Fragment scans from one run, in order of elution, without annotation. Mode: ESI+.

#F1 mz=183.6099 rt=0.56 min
70.065:3 82.055:2 83.061:14 86.098:8 93.045:14 94.049:3 110.071:100 111.074:5 116.071:3 156.077:3

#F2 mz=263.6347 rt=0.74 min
84.045:25 86.097:10 93.045:4 95.062:5 100.971:4 102.056:13 102.969:7 110.072:100 111.075:7 120.082:4 143.116:7 145.009:29 156.077:4 163.018:8 166.062:10 167.066:5 178.136:5 209.102:4 223.158:4 227.115:17 237.098:4 244.162:4

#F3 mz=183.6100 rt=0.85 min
69.072:2 70.067:5 82.999:5 83.061:15 86.100:4 93.045:18 100.023:2 101.018:3 102.998:8 110.071:100 111.006:2 111.073:4 116.071:5 121.016:2 122.077:2 124.021:3 144.021:3 145.006:4 149.099:3 156.078:6 161.038:2 161.108:2

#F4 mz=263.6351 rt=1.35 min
72.083:4 84.045:30 93.045:4 101.008:5 102.997:7 110.071:100 116.073:4 127.041:5 137.076:4 145.008:39 156.078:5 160.108:5 163.020:12 164.084:4 166.061:9 181.113:4 209.102:6 223.154:4 227.114:19 228.117:7 233.141:5 234.123:8

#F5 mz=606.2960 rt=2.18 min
70.066:2 130.049:2 147.076:18 169.133:2 173.128:4 197.128:2 203.101:3 213.123:8 215.138:8 227.102:6 243.132:3 244.128:100 245.076:3 245.132:11 261.123:3 299.159:4 326.172:3 346.124:3 363.173:2 604.307:2

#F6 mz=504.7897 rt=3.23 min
70.066:34 101.070:8 115.088:6 133.061:10 136.075:6 169.133:12 183.149:7 197.128:10 198.124:9 213.085:19 215.139:5 226.118:45 229.156:9 230.113:100 231.116:9 243.136:5 307.179:7 325.185:12 339.202:21 371.195:5 438.272:12 468.247:28

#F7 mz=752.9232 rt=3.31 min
166.086:9 215.138:100 216.143:13 226.117:20 229.156:10 233.128:12 261.122:16 263.138:25 316.186:9 326.171:20 340.162:30 344.181:21 453.246:26 489.234:34 537.303:8 588.306:18 635.353:9 636.340:9 638.350:19 653.363:34 654.363:10 751.368:30

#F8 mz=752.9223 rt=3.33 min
70.066:9 173.128:8 215.138:100 216.141:12 226.118:23 229.154:7 230.114:9 261.122:8 263.138:9 316.187:9 340.161:32 344.181:9 425.252:14 453.245:25 489.234:11 522.270:7 620.339:8 635.349:11 638.351:16 653.361:20 654.364:9 751.365:11

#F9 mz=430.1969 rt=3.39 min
70.066:16 72.082:17 116.073:6 183.151:11 197.128:7 211.144:6 226.103:7 270.131:7 280.167:7 287.158:17 296.165:6 310.162:26 316.142:18 330.137:24 365.678:8 379.204:7 380.663:100 381.162:28 407.196:7 408.196:7 423.195:9 430.198:45

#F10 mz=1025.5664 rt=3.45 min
245.113:7 342.180:8 355.162:4 373.170:6 455.265:14 456.270:3 472.296:4 486.272:3 555.335:3 583.324:32 584.327:7 653.400:9 654.403:4 682.393:7 683.397:4 781.460:43 782.465:23 783.470:7 827.429:94 828.433:40 829.435:12 1025.566:100

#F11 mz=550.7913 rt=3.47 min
70.066:18 133.061:8 136.075:27 155.081:23 183.148:31 211.143:17 213.086:16 217.133:16 229.153:26 230.112:100 231.116:12 235.144:18 240.169:7 245.128:12 252.132:11 263.137:7 324.227:5 337.222:33 338.228:7 365.218:18 366.223:6 399.201:7

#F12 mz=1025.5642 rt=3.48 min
197.129:4 245.112:6 342.180:8 344.184:3 373.172:6 427.269:4 455.264:9 555.336:3 583.322:24 584.327:10 653.403:7 654.400:3 682.390:11 683.398:7 781.459:35 782.461:14 783.470:5 827.430:80 828.433:29 829.437:12 1023.491:3 1025.564:100

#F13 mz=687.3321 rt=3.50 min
70.066:11 167.081:10 169.134:7 183.150:6 184.108:4 185.091:6 189.086:7 197.128:18 212.103:27 217.082:22 229.154:100 230.157:17 255.169:8 288.119:6 309.146:7 311.196:5 312.192:13 326.206:6 343.197:4 440.250:14 516.209:6 534.220:18

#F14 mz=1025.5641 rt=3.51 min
245.113:6 342.180:9 344.182:4 355.160:5 373.172:6 455.266:11 486.264:3 554.335:4 555.330:4 583.324:26 584.325:9 653.402:8 654.403:5 682.391:18 683.397:8 781.461:29 782.464:17 783.471:4 827.430:76 828.431:36 829.438:11 1025.565:100

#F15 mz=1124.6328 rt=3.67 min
199.145:3 342.183:6 344.181:12 454.231:4 455.265:7 456.271:3 472.241:8 472.292:5 473.241:3 583.324:33 584.328:9 585.329:4 653.401:7 654.404:3 781.461:45 782.465:22 783.467:5 926.498:74 927.501:43 928.505:16 929.510:3 1124.635:100

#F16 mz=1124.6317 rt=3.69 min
342.183:8 344.183:9 454.230:5 455.266:9 456.265:3 472.240:15 472.289:3 486.272:3 583.324:36 584.327:9 585.331:3 653.402:7 654.409:4 682.390:5 781.460:47 782.464:26 783.467:5 926.498:81 927.502:43 928.503:14 929.508:3 1124.634:100

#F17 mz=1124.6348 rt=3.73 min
199.145:5 247.131:3 342.180:10 343.186:3 344.182:10 454.233:4 455.266:10 472.240:9 540.314:3 583.324:30 584.327:13 585.332:6 653.403:7 682.391:3 781.463:48 782.463:31 783.467:6 909.485:3 926.498:90 927.502:40 928.503:15 1124.632:100

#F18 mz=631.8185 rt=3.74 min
70.066:16 114.091:4 133.061:6 155.081:12 183.148:12 213.087:12 217.133:10 230.113:100 231.117:12 235.142:3 245.126:4 252.135:6 263.139:4 277.154:7 305.150:7 337.222:20 361.178:5 365.218:14 366.220:3 399.204:9 400.206:3 609.338:7

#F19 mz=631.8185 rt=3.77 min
70.066:23 86.096:5 133.060:6 155.084:8 183.149:18 213.086:14 217.132:7 229.155:9 230.113:100 231.117:9 240.172:6 245.126:8 252.135:8 277.156:4 305.151:5 337.223:19 338.227:7 361.178:6 365.218:19 399.200:9 581.341:5 609.338:11

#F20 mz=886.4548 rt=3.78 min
155.081:4 217.134:7 229.155:26 235.147:5 245.127:10 263.137:6 286.175:11 337.222:6 360.193:7 365.217:10 383.228:100 384.232:14 399.201:7 480.282:18 507.261:5 530.296:4 627.350:41 628.352:8 724.396:6 790.421:5 850.442:4 886.455:5

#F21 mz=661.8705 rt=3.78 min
70.067:37 86.097:25 120.081:8 169.132:14 199.104:10 209.092:13 215.141:10 217.132:11 229.155:9 230.113:8 244.129:16 245.113:100 246.114:12 297.187:11 298.182:8 342.183:14 397.245:19 427.274:12 455.268:10 496.316:27 583.321:23 584.327:11

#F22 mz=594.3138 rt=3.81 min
70.066:17 120.082:21 181.098:11 183.150:9 187.109:8 197.129:10 217.134:9 233.164:8 241.157:10 244.129:20 245.112:100 246.113:8 279.171:10 325.176:8 342.179:29 343.189:9 355.160:9 427.262:10 455.263:26 472.291:15 583.320:20 584.330:10

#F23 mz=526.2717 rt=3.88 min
70.066:36 86.095:17 110.072:15 116.071:27 127.089:14 136.075:23 155.081:40 156.082:14 159.090:14 183.148:21 215.138:22 217.133:57 229.155:100 230.159:20 245.129:17 252.138:17 277.156:20 286.174:25 305.149:16 361.173:18 383.229:27 399.201:26

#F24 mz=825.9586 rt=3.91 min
70.066:18 197.129:16 227.101:35 229.119:19 229.155:17 230.114:21 296.197:17 331.161:14 344.181:100 345.186:13 385.203:10 454.230:11 455.265:20 496.316:15 555.326:11 583.324:49 584.331:17 626.354:12 707.411:21 708.410:17 725.423:55 726.422:20

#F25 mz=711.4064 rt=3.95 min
70.066:41 86.096:23 120.081:52 183.148:28 197.128:28 199.107:20 200.142:17 227.104:42 228.107:19 229.117:18 229.156:28 230.113:24 245.115:16 296.195:22 344.181:100 345.178:20 345.717:20 397.243:43 455.263:22 472.295:23 496.319:35 583.326:36

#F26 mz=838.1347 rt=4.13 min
70.067:8 86.098:6 211.146:7 226.121:7 230.114:6 245.113:100 246.119:8 296.197:9 342.181:9 344.185:6 425.254:6 453.250:6 455.262:11 583.323:28 584.328:10 594.367:6 638.346:7 639.357:7 653.364:16 654.367:9 827.434:9 834.471:7

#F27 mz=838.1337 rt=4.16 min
86.096:19 101.072:12 148.060:17 173.129:10 229.152:12 245.112:100 246.118:15 298.184:9 342.180:11 422.235:9 453.246:9 454.251:15 455.263:24 555.335:12 583.325:21 620.339:16 638.355:11 653.360:19 821.416:12 827.434:19 828.423:9 828.454:13

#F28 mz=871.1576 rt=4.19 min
70.066:13 86.099:10 169.135:10 199.107:15 227.105:21 229.117:13 244.130:10 296.198:10 340.157:15 342.181:18 344.182:100 345.183:14 453.248:15 455.263:14 555.331:12 583.327:25 584.325:15 602.802:11 635.356:12 638.356:12 653.366:25 654.365:10

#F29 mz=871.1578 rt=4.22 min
70.066:12 199.109:17 227.105:18 229.118:13 229.155:11 296.203:10 340.165:13 342.181:16 344.182:100 345.183:19 425.258:13 453.244:12 455.269:17 472.291:13 583.322:40 602.800:30 603.304:12 603.805:10 638.357:17 653.363:25 654.364:10 834.474:14

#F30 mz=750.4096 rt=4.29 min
70.065:20 101.070:8 169.133:12 181.097:10 197.130:9 200.139:13 229.157:24 243.153:7 245.114:100 308.201:7 342.182:15 343.187:15 391.234:8 409.243:7 455.265:10 456.266:8 472.291:11 537.310:10 583.325:29 584.326:12 620.341:15 638.355:7

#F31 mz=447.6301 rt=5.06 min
153.126:2 234.921:2 240.067:4 268.097:100 268.986:4 269.101:9 270.095:5 280.064:35 281.066:3 292.093:3 298.076:11 299.079:3 304.099:3 305.081:83 306.082:7 314.085:46 315.088:5 316.084:9 322.169:2 324.053:5 342.072:3 420.653:2

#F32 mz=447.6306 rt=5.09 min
72.082:4 183.146:4 240.070:3 268.096:100 269.100:22 270.100:3 280.066:20 281.068:8 283.094:3 298.077:16 299.079:5 304.102:4 305.081:76 306.082:8 314.086:59 315.089:9 315.121:4 316.086:13 324.054:9 342.068:9 343.061:4 386.082:4

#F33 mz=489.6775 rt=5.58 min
268.097:25 269.100:4 280.063:5 298.075:5 305.080:12 306.089:2 314.085:12 319.096:23 320.096:2 328.102:21 329.104:3 333.112:100 334.116:9 342.117:52 343.118:6 370.097:5 388.107:2 412.105:3 489.678:14

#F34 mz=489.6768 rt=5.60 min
268.097:29 269.098:2 280.065:3 298.076:6 305.080:15 314.086:14 316.083:3 319.095:37 320.099:6 328.102:30 329.106:3 333.111:100 334.114:9 335.108:3 342.116:60 343.120:5 344.116:3 370.096:5 388.109:2 412.111:2 489.677:14

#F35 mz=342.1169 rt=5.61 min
96.090:4 97.102:4 113.054:4 123.083:4 125.028:4 143.990:4 151.082:6 169.018:5 184.207:11 186.222:51 187.226:10 199.904:4 200.201:15 202.217:5 249.084:6 262.917:4 268.099:20 269.101:8 282.241:4 302.049:4 340.315:5 340.356:100

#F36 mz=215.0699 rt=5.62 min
56.966:47 92.906:41 100.942:22 114.949:44 118.928:39 127.021:38 131.931:41 132.960:22 133.935:40 140.957:28 142.954:34 150.968:51 155.088:31 156.085:25 158.097:24 175.010:21 184.112:89 212.106:100

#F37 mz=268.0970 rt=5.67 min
78.042:38 87.020:38 93.071:38 105.070:38 107.084:45 111.103:34 115.006:40 119.038:71 130.161:35 136.061:53 147.011:37 149.063:38 158.186:38 159.044:35 159.070:34 161.096:38 162.056:40 193.064:37 210.096:35 238.117:38 268.099:100

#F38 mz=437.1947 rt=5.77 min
84.082:4 98.977:5 109.064:4 115.087:5 135.002:4 144.077:5 154.027:5 160.998:6 197.129:4 216.951:3 222.903:4 246.067:5 268.269:4 268.994:5 279.055:4 294.939:4 295.202:5 301.023:4 388.075:3 437.193:100

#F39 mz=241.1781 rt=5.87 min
98.976:100 116.986:17 118.922:3 140.001:11 147.120:2 158.998:8

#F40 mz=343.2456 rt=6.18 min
69.073:13 97.102:16 99.024:15 99.081:16 113.096:17 132.989:13 137.100:11 139.111:11 144.099:11 157.018:12 161.098:11 165.091:10 183.143:13 184.206:24 186.221:89 187.222:23 241.085:11 242.916:10 251.109:11 260.919:10 287.161:11 343.246:100

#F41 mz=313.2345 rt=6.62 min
81.068:3 91.052:3 103.956:3 155.106:4 159.070:10 172.075:13 176.071:3 186.225:5 188.072:5 189.090:3 189.159:4 190.997:3 199.095:3 200.065:4 200.109:3 202.083:4 225.120:3 235.172:5 268.098:10 273.146:3 288.114:3 313.234:100

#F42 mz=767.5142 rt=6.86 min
120.083:1 128.070:1 128.987:1 175.118:1 184.075:1 192.000:1 210.021:1 283.905:1 364.159:2 430.236:1 547.058:1 585.200:1 592.531:1 604.161:1 605.078:1 650.993:1 678.672:1 687.094:1 696.045:2 709.113:1 765.465:1 767.514:100

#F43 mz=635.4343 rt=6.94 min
365.145:1 367.038:1 463.205:1 521.184:1 635.434:100

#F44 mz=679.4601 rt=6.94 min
85.032:2 89.061:1 132.105:1 153.023:1 167.144:1 179.109:1 247.208:2 263.167:1 269.038:1 295.177:2 302.134:1 313.176:2 336.118:1 467.382:1 477.322:1 478.317:1 502.206:2 607.986:1 657.437:1 677.324:1 677.484:2 679.461:100

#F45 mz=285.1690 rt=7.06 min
75.027:9 93.035:3 104.988:3 105.033:3 118.997:15 121.014:100 122.013:6 123.013:10 123.993:3 137.009:58 138.012:3 138.990:3 153.003:17 184.074:5 202.080:3 203.094:4 216.138:4 221.104:4 238.085:3 240.232:3 243.130:3 258.109:4

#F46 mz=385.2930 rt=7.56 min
128.022:4 131.070:7 136.060:4 155.079:5 161.099:14 169.085:5 174.038:4 180.181:4 198.868:4 211.145:5 279.237:5 280.122:4 285.105:4 285.164:4 287.130:6 326.330:4 385.291:100

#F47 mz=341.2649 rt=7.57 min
70.068:7 127.111:6 141.054:8 142.135:8 165.165:8 203.158:7 215.073:5 224.143:5 225.127:6 258.859:7 283.112:7 298.356:6 299.164:6 301.149:6 321.810:5 339.250:5 341.267:100

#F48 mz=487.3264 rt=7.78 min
86.097:3 95.091:4 107.087:3 111.119:2 115.075:2 123.041:3 136.064:4 154.129:3 162.945:2 167.040:3 216.901:3 233.113:2 284.075:3 287.316:3 312.992:3 315.160:3 341.185:2 351.131:3 383.154:3 426.326:5 441.312:3 487.326:100

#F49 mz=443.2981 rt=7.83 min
85.100:2 86.097:2 121.057:2 123.081:2 128.954:2 130.088:2 156.110:2 157.067:4 195.064:2 208.136:2 213.112:2 214.130:2 283.035:2 301.141:2 311.292:4 318.158:2 360.118:2 371.275:2 386.204:2 422.111:2 443.300:100

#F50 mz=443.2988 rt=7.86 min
98.973:4 113.059:4 123.043:4 128.991:4 140.065:4 158.085:4 164.079:5 165.066:5 167.005:4 184.073:4 225.115:6 230.115:6 282.271:4 307.154:5 310.216:4 311.293:5 323.164:5 326.131:4 342.048:4 441.208:4 441.285:4 443.299:100

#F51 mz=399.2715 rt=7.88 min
100.041:3 101.062:3 104.993:3 110.069:3 111.006:4 111.079:3 123.041:3 126.098:3 140.989:3 161.964:3 175.149:3 177.129:4 181.080:3 197.074:3 199.075:4 211.051:3 229.151:3 237.049:3 311.300:3 331.060:3 358.148:3 399.272:100

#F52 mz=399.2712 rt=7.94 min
109.103:6 121.061:6 129.105:6 135.057:11 137.055:6 144.116:11 154.131:6 155.104:7 163.110:6 172.078:7 174.106:7 176.067:6 188.041:6 208.177:6 217.160:7 231.132:7 279.129:6 299.158:6 311.186:6 341.152:6 343.219:6 399.271:100

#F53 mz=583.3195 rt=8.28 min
136.071:4 139.148:6 151.070:4 165.088:4 169.046:4 174.009:6 190.121:4 193.087:6 200.098:5 217.130:4 263.123:4 345.164:7 385.187:4 389.307:4 400.145:4 457.935:4 511.296:4 525.894:6 543.915:4 559.924:5 561.928:8 583.317:100

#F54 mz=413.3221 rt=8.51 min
72.084:6 91.055:11 97.100:5 99.987:5 116.106:5 136.921:5 247.125:6 320.260:14 321.273:10 347.183:5 392.332:7 413.322:100

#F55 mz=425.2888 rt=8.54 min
95.085:6 132.984:7 134.082:7 135.118:7 149.025:19 150.023:8 153.052:6 156.078:12 171.120:7 183.064:6 185.132:6 211.104:6 219.102:5 236.136:6 264.267:6 301.144:7 302.139:7 315.126:7 335.227:6 369.224:7 411.323:6 425.287:100

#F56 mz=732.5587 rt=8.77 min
81.069:3 85.103:3 95.085:3 97.102:5 109.101:6 123.115:3 135.117:4 142.026:3 149.133:5 179.178:4 184.073:56 186.077:2 313.273:5 314.279:4 322.309:3 353.304:3 354.311:4 437.249:3 589.515:3 591.534:100 592.536:39 593.541:8

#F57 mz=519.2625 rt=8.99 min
67.053:5 101.059:6 123.040:5 144.088:7 164.933:5 184.075:4 220.102:4 239.174:4 261.968:4 291.233:4 307.110:7 331.100:8 348.137:5 364.174:5 374.171:4 376.230:4 419.314:5 431.314:5 445.195:4 477.294:5 517.257:6 519.263:100

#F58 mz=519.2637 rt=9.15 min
64.979:5 83.089:5 98.001:6 107.056:7 109.100:6 176.067:5 184.075:5 184.890:5 185.123:6 189.129:5 209.075:5 221.073:7 251.078:6 308.107:12 325.173:9 364.172:14 365.179:5 381.302:10 403.205:9 460.339:5 481.241:10 519.264:100

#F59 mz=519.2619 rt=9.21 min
113.059:4 113.107:4 120.067:3 123.048:5 133.101:3 167.011:4 183.066:4 188.073:4 218.098:3 251.086:4 254.947:3 260.164:7 271.119:8 314.162:3 365.232:4 406.260:4 421.237:5 435.275:4 463.304:5 517.308:4 517.383:6 519.261:100

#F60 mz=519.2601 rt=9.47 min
64.981:2 138.054:3 153.048:2 157.083:2 209.080:2 220.145:2 221.192:2 235.130:2 237.108:3 252.047:2 262.248:2 267.120:2 307.114:3 311.151:2 364.182:2 369.188:2 420.246:2 431.660:2 444.229:2 517.256:2 517.294:2 519.262:100

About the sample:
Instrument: impact
Time: 72 h
Setting: static 24-well plate, 37 C
Run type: medium control
Medium: LB
Data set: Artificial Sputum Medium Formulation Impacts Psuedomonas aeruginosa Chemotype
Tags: artificial sputum medium, ASM, Biofilm
